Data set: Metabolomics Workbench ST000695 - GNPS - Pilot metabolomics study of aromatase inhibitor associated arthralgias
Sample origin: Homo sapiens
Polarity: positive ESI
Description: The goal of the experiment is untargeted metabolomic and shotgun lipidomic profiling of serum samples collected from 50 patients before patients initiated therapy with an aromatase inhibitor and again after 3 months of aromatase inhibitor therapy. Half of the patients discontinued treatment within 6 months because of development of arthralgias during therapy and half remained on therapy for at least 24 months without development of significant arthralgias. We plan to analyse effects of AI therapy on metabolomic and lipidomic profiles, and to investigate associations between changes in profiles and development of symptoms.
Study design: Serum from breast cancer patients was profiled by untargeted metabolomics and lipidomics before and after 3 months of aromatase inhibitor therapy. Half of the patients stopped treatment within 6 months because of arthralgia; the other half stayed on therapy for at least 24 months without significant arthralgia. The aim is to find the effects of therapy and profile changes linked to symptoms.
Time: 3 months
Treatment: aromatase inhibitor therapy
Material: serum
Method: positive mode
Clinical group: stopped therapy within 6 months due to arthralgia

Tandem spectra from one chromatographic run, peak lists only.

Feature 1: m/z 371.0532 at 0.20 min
59.064 | 50
116.966 | 66
195.035 | 100
250.998 | 26
293.004 | 21
310.885 | 22
311.019 | 22
329.012 | 82
352.798 | 31
371.055 | 91

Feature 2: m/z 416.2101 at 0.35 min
103.034 | 36
133.078 | 10
147.056 | 7
191.080 | 12
235.105 | 14
279.129 | 7
323.152 | 25
353.159 | 55
399.162 | 100
399.227 | 18

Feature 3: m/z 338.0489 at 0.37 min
71.038 | 17
88.066 | 17
105.092 | 2
124.041 | 3
144.101 | 15
177.044 | 64
179.040 | 100
232.051 | 14
285.045 | 15

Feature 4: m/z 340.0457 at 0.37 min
71.040 | 20
88.065 | 13
90.062 | 7
105.088 | 6
177.043 | 21
179.040 | 100
181.039 | 39
194.070 | 7
287.045 | 24
323.101 | 9

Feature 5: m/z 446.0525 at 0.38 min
112.892 | 11
112.898 | 33
114.890 | 5
200.067 | 36
244.780 | 42
305.917 | 53
326.991 | 12
329.759 | 6
364.065 | 26
392.658 | 100

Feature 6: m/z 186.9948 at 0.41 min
104.993 | 100
112.896 | 23
186.996 | 21

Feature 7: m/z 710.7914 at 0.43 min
234.916 | 36
236.917 | 27
316.920 | 38
318.918 | 33
332.892 | 31
334.891 | 37
416.888 | 23
512.874 | 24
514.871 | 45
612.844 | 100

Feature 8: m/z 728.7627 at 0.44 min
234.918 | 25
292.881 | 26
334.897 | 100
390.846 | 29
472.849 | 38
532.823 | 31
628.826 | 24
630.778 | 19
668.782 | 20
728.753 | 39

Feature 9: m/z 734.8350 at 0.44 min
292.877 | 60
316.925 | 16
334.889 | 15
456.888 | 21
480.922 | 16
538.907 | 16
554.845 | 29
554.872 | 28
636.865 | 26
734.837 | 100

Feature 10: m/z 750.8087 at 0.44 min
292.875 | 73
308.865 | 12
316.920 | 17
472.853 | 34
488.826 | 19
554.854 | 29
570.829 | 28
578.914 | 11
586.819 | 14
750.804 | 100

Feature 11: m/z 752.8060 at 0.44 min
292.878 | 25
294.871 | 78
310.849 | 18
474.853 | 26
490.846 | 14
556.842 | 20
556.864 | 15
572.818 | 53
654.821 | 36
752.810 | 100

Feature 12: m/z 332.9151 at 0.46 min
136.941 | 100
234.918 | 85

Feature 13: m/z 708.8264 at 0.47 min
136.939 | 14
218.939 | 9
234.917 | 40
316.920 | 37
332.895 | 42
414.893 | 35
512.875 | 75
528.848 | 24
610.846 | 100
708.825 | 28

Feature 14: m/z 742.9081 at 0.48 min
218.942 | 48
300.950 | 93
332.893 | 49
464.958 | 45
480.926 | 33
546.952 | 81
562.921 | 100
578.909 | 80
644.945 | 50
742.917 | 63

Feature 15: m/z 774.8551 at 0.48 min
234.915 | 34
300.943 | 36
316.920 | 96
398.918 | 32
414.896 | 35
480.925 | 42
496.899 | 100
578.901 | 59
594.870 | 80
676.877 | 36

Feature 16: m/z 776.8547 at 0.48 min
218.942 | 31
234.916 | 30
236.918 | 28
316.916 | 93
318.920 | 51
498.897 | 36
596.868 | 100
618.851 | 69
678.874 | 42
716.812 | 65

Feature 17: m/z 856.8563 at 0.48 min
234.918 | 22
316.920 | 54
332.900 | 25
398.925 | 25
480.918 | 37
496.899 | 40
578.890 | 55
676.869 | 22
758.886 | 41
856.851 | 100

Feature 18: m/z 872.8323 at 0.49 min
234.913 | 30
316.920 | 33
496.898 | 35
512.895 | 14
578.917 | 14
594.871 | 64
676.872 | 22
774.847 | 32
774.884 | 22
872.824 | 100

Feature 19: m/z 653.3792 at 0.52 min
72.083 | 2
267.186 | 39
355.060 | 1
425.140 | 17
426.132 | 7
473.016 | 1
555.097 | 1
558.409 | 1
653.382 | 100

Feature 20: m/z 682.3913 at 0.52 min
267.189 | 17
268.194 | 20
425.133 | 67
426.144 | 100
437.188 | 8
453.169 | 3
682.390 | 68

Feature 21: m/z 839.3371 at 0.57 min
425.136 | 28
453.167 | 100
839.339 | 11

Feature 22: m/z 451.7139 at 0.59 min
119.088 | 6
149.134 | 3
159.141 | 7
331.140 | 14
341.277 | 35
374.293 | 10
416.315 | 100
434.322 | 38
434.891 | 16

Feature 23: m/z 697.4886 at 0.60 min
89.067 | 4
415.216 | 9
425.130 | 6
433.236 | 5
437.182 | 4
453.166 | 100
454.181 | 11
455.166 | 14
688.967 | 7
697.484 | 42

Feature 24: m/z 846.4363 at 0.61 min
119.085 | 10
135.080 | 2
281.138 | 6
295.118 | 1
397.202 | 1
415.211 | 100
432.238 | 42
846.444 | 16

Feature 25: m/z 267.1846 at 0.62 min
72.083 | 36
98.983 | 3
180.077 | 4
192.078 | 2
193.089 | 16
194.100 | 6
196.112 | 3
208.110 | 26
236.146 | 8
267.187 | 100

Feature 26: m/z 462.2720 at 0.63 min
119.084 | 17
120.089 | 17
194.114 | 8
271.209 | 10
283.148 | 8
416.214 | 12
417.216 | 49
445.214 | 14
445.290 | 13
462.277 | 100

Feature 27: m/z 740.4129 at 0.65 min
252.174 | 40
326.211 | 81
415.203 | 7
453.166 | 48
453.189 | 5
454.163 | 24
455.146 | 5
455.163 | 7
455.176 | 19
740.418 | 100

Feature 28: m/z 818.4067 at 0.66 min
119.086 | 13
135.082 | 2
267.121 | 2
281.138 | 5
295.115 | 2
387.180 | 19
404.206 | 12
415.210 | 100
432.236 | 57
818.409 | 18

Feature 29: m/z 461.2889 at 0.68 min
107.087 | 4
119.086 | 48
120.089 | 24
135.081 | 13
136.085 | 7
281.138 | 7
282.145 | 7
415.213 | 8
416.214 | 100
444.207 | 3

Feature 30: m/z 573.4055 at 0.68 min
124.992 | 2
185.010 | 4
233.050 | 3
259.065 | 3
319.086 | 2
453.151 | 6
453.173 | 5
511.123 | 2
513.178 | 100
573.404 | 25

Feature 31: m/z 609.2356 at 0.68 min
116.967 | 8
134.978 | 1
195.036 | 100
437.189 | 1
513.192 | 1
607.298 | 1
609.239 | 36

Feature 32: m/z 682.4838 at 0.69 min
72.085 | 6
267.186 | 100
268.190 | 59
268.212 | 9
415.207 | 13
415.223 | 8
432.241 | 21
437.195 | 10
454.173 | 9
682.484 | 93

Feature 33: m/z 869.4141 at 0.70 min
453.167 | 40
454.171 | 61
455.169 | 100

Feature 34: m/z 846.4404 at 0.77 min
119.086 | 10
135.081 | 2
281.139 | 6
295.117 | 1
397.200 | 2
415.211 | 100
432.238 | 36
846.441 | 12

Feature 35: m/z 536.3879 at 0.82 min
395.103 | 10
438.204 | 9
451.173 | 9
453.160 | 8
454.169 | 84
476.153 | 12
519.222 | 16
519.244 | 11
527.875 | 23
536.390 | 100

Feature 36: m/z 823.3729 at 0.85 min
407.143 | 2
409.173 | 22
409.250 | 4
415.206 | 3
437.193 | 100
439.193 | 2
453.169 | 13
454.171 | 12
455.168 | 17
823.369 | 51

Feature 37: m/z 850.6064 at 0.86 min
415.214 | 4
416.214 | 4
417.217 | 6
418.221 | 5
435.157 | 13
436.163 | 11
436.189 | 2
437.191 | 6
438.195 | 4
850.605 | 100

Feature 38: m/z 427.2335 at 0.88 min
59.063 | 32
115.109 | 1
161.118 | 1
173.150 | 5
363.318 | 2
410.307 | 8
410.326 | 6
427.234 | 100

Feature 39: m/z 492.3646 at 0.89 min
57.074 | 4
59.052 | 17
177.108 | 4
184.080 | 7
251.054 | 33
363.169 | 42
447.201 | 64
483.842 | 21
483.860 | 48
492.357 | 100

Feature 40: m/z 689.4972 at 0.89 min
133.089 | 2
177.112 | 3
219.159 | 2
274.273 | 14
275.277 | 8
437.183 | 3
453.148 | 5
453.170 | 12
680.997 | 6
689.488 | 100

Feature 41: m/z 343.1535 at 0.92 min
105.036 | 1
120.022 | 18
129.072 | 2
148.052 | 100
163.077 | 5
178.066 | 1
240.232 | 1
343.157 | 90

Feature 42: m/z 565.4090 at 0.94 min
59.063 | 6
133.087 | 4
145.122 | 4
195.037 | 8
203.164 | 3
449.154 | 14
509.216 | 11
556.895 | 11
556.918 | 4
565.408 | 100

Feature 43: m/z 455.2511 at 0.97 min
59.063 | 28
59.996 | 1
119.088 | 1
438.228 | 1
438.251 | 2
455.255 | 100

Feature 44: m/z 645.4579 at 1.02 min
89.061 | 2
147.105 | 4
159.141 | 2
203.163 | 3
230.248 | 27
231.252 | 13
365.253 | 2
547.303 | 2
636.958 | 5
645.466 | 100

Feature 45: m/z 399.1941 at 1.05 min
83.052 | 8
119.087 | 32
129.075 | 6
227.044 | 13
283.110 | 6
287.075 | 22
338.970 | 13
339.225 | 9
343.132 | 100
399.196 | 78

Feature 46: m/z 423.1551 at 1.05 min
294.041 | 1
349.096 | 3
350.101 | 15
363.124 | 1
406.156 | 5
406.169 | 3
423.159 | 100

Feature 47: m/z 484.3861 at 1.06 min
159.132 | 7
173.157 | 10
327.202 | 23
403.361 | 52
413.340 | 28
431.344 | 37
431.367 | 14
449.360 | 69
467.365 | 96
484.383 | 100

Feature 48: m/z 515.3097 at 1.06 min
59.065 | 10
100.116 | 2
101.118 | 1
120.091 | 1
416.212 | 6
497.320 | 2
515.312 | 100

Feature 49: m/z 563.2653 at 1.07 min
59.063 | 6
116.972 | 3
195.037 | 27
503.124 | 5
563.267 | 100

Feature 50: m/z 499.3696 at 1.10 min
59.050 | 4
59.067 | 22
147.102 | 3
372.966 | 5
490.870 | 59
499.373 | 100

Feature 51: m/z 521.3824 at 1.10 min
59.051 | 5
87.084 | 2
89.063 | 1
195.041 | 6
217.094 | 4
217.108 | 3
504.238 | 22
504.268 | 7
512.874 | 27
521.384 | 100

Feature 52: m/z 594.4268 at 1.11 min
59.052 | 5
131.102 | 4
133.087 | 2
203.167 | 2
299.270 | 2
467.159 | 7
577.266 | 3
577.278 | 11
585.917 | 17
594.431 | 100

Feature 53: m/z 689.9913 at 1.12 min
59.051 | 8
89.059 | 4
103.078 | 9
133.091 | 10
159.137 | 5
173.160 | 6
294.182 | 17
672.498 | 4
681.471 | 7
689.991 | 100

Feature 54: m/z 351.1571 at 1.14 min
149.025 | 9
149.137 | 8
173.133 | 9
193.061 | 31
231.079 | 10
269.213 | 14
277.079 | 13
277.092 | 100
319.227 | 37

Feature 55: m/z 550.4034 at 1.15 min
59.056 | 7
119.049 | 7
119.084 | 8
399.176 | 14
477.158 | 7
477.181 | 8
505.204 | 4
533.207 | 13
541.893 | 43
550.404 | 100

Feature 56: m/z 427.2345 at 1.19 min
59.063 | 33
159.140 | 1
232.989 | 2
244.933 | 2
391.318 | 5
410.392 | 3
427.236 | 100

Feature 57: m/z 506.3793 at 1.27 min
59.053 | 27
59.066 | 14
89.058 | 17
317.266 | 16
506.381 | 100

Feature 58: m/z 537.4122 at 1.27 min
133.069 | 12
379.281 | 10
466.367 | 45
483.380 | 6
502.387 | 46
502.413 | 6
519.399 | 9
519.413 | 18
520.225 | 62
537.419 | 100

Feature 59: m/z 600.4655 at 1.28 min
89.061 | 2
159.135 | 6
173.152 | 5
217.185 | 3
231.200 | 4
503.196 | 3
542.323 | 3
583.436 | 10
583.456 | 10
600.465 | 100

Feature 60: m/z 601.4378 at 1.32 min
59.051 | 3
89.060 | 5
133.085 | 6
147.111 | 3
274.272 | 3
321.744 | 4
548.435 | 5
584.436 | 6
592.931 | 20
601.441 | 100

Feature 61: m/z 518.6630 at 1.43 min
104.104 | 67
125.002 | 31
133.092 | 43
184.072 | 70
184.087 | 38
313.291 | 33
455.179 | 100
459.242 | 60

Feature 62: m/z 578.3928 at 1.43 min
104.108 | 2
184.073 | 11
451.164 | 2
502.329 | 6
520.339 | 100
561.277 | 2
578.394 | 12

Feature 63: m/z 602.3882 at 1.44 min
104.109 | 3
184.074 | 7
526.323 | 6
542.318 | 1
544.340 | 100
602.388 | 12

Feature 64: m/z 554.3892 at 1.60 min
184.074 | 45
478.326 | 4
483.391 | 1
496.338 | 100
519.405 | 4
537.419 | 3
554.396 | 14

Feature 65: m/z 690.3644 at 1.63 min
104.109 | 2
133.086 | 2
184.074 | 10
478.331 | 4
496.337 | 100
504.303 | 2
505.308 | 2
518.321 | 1
690.364 | 23

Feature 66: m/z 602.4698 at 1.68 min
89.061 | 3
133.087 | 4
134.089 | 2
177.111 | 2
415.256 | 4
416.258 | 12
417.260 | 13
544.344 | 2
585.443 | 3
602.473 | 100

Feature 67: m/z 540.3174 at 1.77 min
133.087 | 9
184.072 | 9
327.200 | 16
437.209 | 9
469.400 | 13
487.412 | 15
496.337 | 20
505.424 | 43
523.431 | 11
540.320 | 100

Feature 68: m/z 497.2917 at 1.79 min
86.098 | 4
104.108 | 23
105.111 | 6
125.000 | 5
184.074 | 100
185.077 | 27
314.278 | 6
478.331 | 2
479.332 | 45
495.752 | 4

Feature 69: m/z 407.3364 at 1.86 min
133.083 | 15
149.045 | 17
195.042 | 15
217.015 | 16
224.065 | 24
225.036 | 33
239.149 | 71
298.086 | 18
347.197 | 18
407.331 | 100

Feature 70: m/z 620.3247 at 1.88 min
104.108 | 4
184.072 | 5
321.211 | 2
426.359 | 7
445.204 | 2
457.203 | 2
504.272 | 9
522.354 | 2
560.298 | 16
620.324 | 100

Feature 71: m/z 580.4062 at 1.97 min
104.107 | 3
184.073 | 10
439.749 | 2
504.345 | 5
520.381 | 1
520.699 | 2
522.353 | 100
545.409 | 1

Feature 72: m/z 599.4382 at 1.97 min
59.063 | 1
319.194 | 100
337.203 | 26
470.231 | 1
526.282 | 1
597.512 | 1
599.432 | 62

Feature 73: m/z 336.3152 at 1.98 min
83.087 | 3
89.062 | 28
97.102 | 2
107.068 | 4
133.086 | 15
135.118 | 2
151.098 | 100
169.161 | 5
301.296 | 5
319.290 | 42

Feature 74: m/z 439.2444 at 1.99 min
133.066 | 1
135.080 | 2
207.102 | 2
263.130 | 4
305.169 | 2
319.195 | 100
320.196 | 2
337.205 | 24
379.218 | 20
439.247 | 22

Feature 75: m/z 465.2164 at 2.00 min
119.085 | 10
197.075 | 12
220.123 | 34
223.145 | 7
235.148 | 100
237.163 | 29
281.109 | 11
313.140 | 14
331.145 | 66
465.217 | 24

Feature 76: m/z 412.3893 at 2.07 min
59.064 | 47
100.118 | 11
217.020 | 17
218.030 | 10
251.000 | 16
293.001 | 12
311.008 | 7
377.279 | 9
395.269 | 12
412.389 | 100

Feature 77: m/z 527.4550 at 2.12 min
89.061 | 20
133.086 | 33
134.090 | 9
177.111 | 16
178.115 | 6
221.137 | 5
327.201 | 100
328.205 | 95
510.190 | 10
510.408 | 37

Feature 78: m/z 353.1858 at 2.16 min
55.056 | 3
83.051 | 14
147.082 | 4
147.119 | 7
148.890 | 3
159.024 | 10
211.049 | 5
311.006 | 4
336.300 | 15
353.187 | 100

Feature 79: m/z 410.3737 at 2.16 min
59.063 | 96
59.902 | 9
115.077 | 11
149.026 | 100
167.036 | 28
195.035 | 5
279.160 | 16
375.324 | 27
393.220 | 14
410.371 | 92

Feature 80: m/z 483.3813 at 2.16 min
89.061 | 21
90.064 | 5
133.087 | 27
134.091 | 7
177.113 | 15
178.115 | 6
195.123 | 4
283.176 | 100
284.179 | 93
466.382 | 45

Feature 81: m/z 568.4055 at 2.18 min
59.064 | 3
104.108 | 3
184.074 | 14
492.349 | 3
497.442 | 1
510.231 | 1
510.354 | 100
515.435 | 3
533.450 | 9
551.466 | 3

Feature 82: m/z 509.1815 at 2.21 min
104.111 | 28
322.029 | 27
323.036 | 27
379.092 | 34
380.100 | 29
436.162 | 44
453.117 | 37
492.218 | 56
492.235 | 44
509.183 | 100

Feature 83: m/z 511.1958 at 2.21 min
104.109 | 18
124.999 | 4
184.073 | 74
185.076 | 15
434.280 | 4
455.140 | 38
473.146 | 4
492.345 | 6
493.343 | 25
511.196 | 100

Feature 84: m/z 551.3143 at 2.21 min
119.086 | 18
120.089 | 12
134.068 | 4
264.130 | 6
265.135 | 6
266.136 | 4
400.212 | 4
414.191 | 7
534.282 | 100
551.312 | 16

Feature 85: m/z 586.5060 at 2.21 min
279.230 | 54
281.251 | 57
297.240 | 42
317.270 | 32
515.445 | 52
533.464 | 32
551.459 | 47
551.483 | 35
569.481 | 100
586.499 | 89

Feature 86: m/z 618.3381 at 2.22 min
88.078 | 7
119.085 | 8
133.065 | 2
237.161 | 1
397.192 | 3
411.175 | 1
472.245 | 1
531.271 | 26
616.355 | 6
618.343 | 100

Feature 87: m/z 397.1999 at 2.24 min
119.085 | 59
149.021 | 8
150.026 | 10
250.087 | 12
263.129 | 24
296.199 | 40
335.296 | 15
352.325 | 23
380.208 | 8
397.200 | 100

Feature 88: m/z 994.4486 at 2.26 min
321.029 | 3
377.091 | 25
377.124 | 2
433.152 | 36
489.215 | 100
506.242 | 36
865.296 | 7
921.366 | 8
977.404 | 6
994.439 | 23

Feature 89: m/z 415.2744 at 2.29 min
98.976 | 2
119.087 | 2
295.195 | 100
296.199 | 1
313.204 | 45
331.212 | 5
355.217 | 22
373.227 | 6
415.280 | 27

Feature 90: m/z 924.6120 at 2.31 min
195.123 | 34
377.325 | 63
394.350 | 100
405.953 | 2
548.310 | 5
668.268 | 5
750.610 | 3
864.307 | 2
864.406 | 4
865.625 | 3

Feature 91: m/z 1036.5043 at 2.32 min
119.086 | 4
235.146 | 2
263.128 | 3
397.202 | 4
411.182 | 5
489.217 | 2
506.366 | 3
531.272 | 100
548.296 | 45
1036.496 | 29

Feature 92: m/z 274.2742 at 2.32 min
57.073 | 4
85.105 | 4
141.091 | 2
147.112 | 5
173.053 | 7
239.135 | 19
257.253 | 15
274.277 | 100

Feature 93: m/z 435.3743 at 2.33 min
59.063 | 25
118.917 | 4
165.027 | 4
393.179 | 21
399.311 | 10
400.233 | 13
417.333 | 16
435.373 | 100

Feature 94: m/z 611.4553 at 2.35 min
295.195 | 84
313.205 | 46
331.218 | 6
355.218 | 14
373.228 | 4
551.433 | 100
569.437 | 13
576.472 | 28
594.484 | 20
611.450 | 17

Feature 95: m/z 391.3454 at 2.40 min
59.063 | 69
116.967 | 6
149.023 | 100
167.033 | 12
195.037 | 9
196.040 | 7
197.042 | 10
279.157 | 9
356.209 | 4
374.322 | 4

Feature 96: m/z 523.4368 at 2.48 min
59.063 | 74
184.074 | 56
235.149 | 27
403.213 | 100
463.222 | 51
487.413 | 25
505.348 | 34
505.428 | 53
506.355 | 25
523.439 | 49

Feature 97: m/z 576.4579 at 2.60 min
119.086 | 25
133.065 | 9
232.981 | 9
263.128 | 9
397.198 | 13
515.232 | 16
516.242 | 100
531.272 | 67
558.457 | 14
576.461 | 31

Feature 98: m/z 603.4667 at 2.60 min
321.211 | 100
339.221 | 34
357.224 | 2
546.351 | 2
603.466 | 97

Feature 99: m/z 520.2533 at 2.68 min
147.019 | 3
184.073 | 10
321.030 | 29
377.093 | 100
433.154 | 33
447.173 | 3
502.409 | 3
503.233 | 80
503.395 | 3
503.420 | 7

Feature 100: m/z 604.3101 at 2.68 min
321.213 | 100
322.209 | 56
339.219 | 34
340.218 | 31
341.308 | 11
487.275 | 26
531.281 | 11
546.341 | 17
546.356 | 32
551.322 | 14
